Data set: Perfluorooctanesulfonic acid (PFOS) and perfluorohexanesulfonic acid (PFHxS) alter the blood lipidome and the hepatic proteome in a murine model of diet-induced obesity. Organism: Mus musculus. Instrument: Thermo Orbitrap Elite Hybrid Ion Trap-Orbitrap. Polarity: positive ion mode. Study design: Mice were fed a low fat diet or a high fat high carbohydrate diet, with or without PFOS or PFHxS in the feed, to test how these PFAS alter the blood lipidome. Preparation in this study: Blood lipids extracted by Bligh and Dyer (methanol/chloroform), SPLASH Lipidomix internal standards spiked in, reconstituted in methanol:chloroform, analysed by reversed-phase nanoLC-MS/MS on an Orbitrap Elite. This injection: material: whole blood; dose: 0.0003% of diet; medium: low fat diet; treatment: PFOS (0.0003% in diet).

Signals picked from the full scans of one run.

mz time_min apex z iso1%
864.266 3.00 1.3e3 - -
779.230 3.00 1.3e3 - -
1299.319 3.00 1.2e3 - -
1131.292 3.00 1.2e3 - -
490.853 3.00 1.2e3 - -
574.949 3.00 1.1e3 - -
460.957 3.00 1.0e3 - -
1155.279 3.00 9.9e2 - -
687.183 3.00 9.8e2 - -
983.256 3.00 9.7e2 - -
406.891 3.00 9.4e2 - -
590.915 3.00 8.4e2 - -
437.589 3.00 7.0e2 - -
560.871 3.02 3.0e3 - -
1371.382 3.02 2.2e3 1 59
1368.382 3.02 2.1e3 - -
631.038 3.02 1.3e3 - -
1234.359 3.02 1.3e3 - -
695.655 3.02 1.2e3 2 79
1300.360 3.02 1.0e3 - -
1130.293 3.02 9.7e2 - -
1230.298 3.02 8.0e2 - -
377.000 3.07 2.9e3 - -
614.178 3.07 1.2e3 - -
528.068 3.07 9.6e2 - -
1149.324 3.10 1.1e4 1 57
834.220 3.10 1.0e4 1 78
1076.304 3.10 1.0e4 - -
908.238 3.10 9.0e3 - -
924.269 3.10 8.9e3 - -
1294.363 3.10 7.3e3 - -
684.203 3.10 6.9e3 1 61
854.246 3.10 4.3e3 1 32
622.635 3.10 3.6e3 - -
758.221 3.10 3.0e3 1 51
1002.286 3.10 2.8e3 1 43
686.183 3.10 2.4e3 - -
1086.322 3.10 2.2e3 1 100
1058.272 3.10 2.1e3 1 57
659.645 3.10 1.8e3 2 63
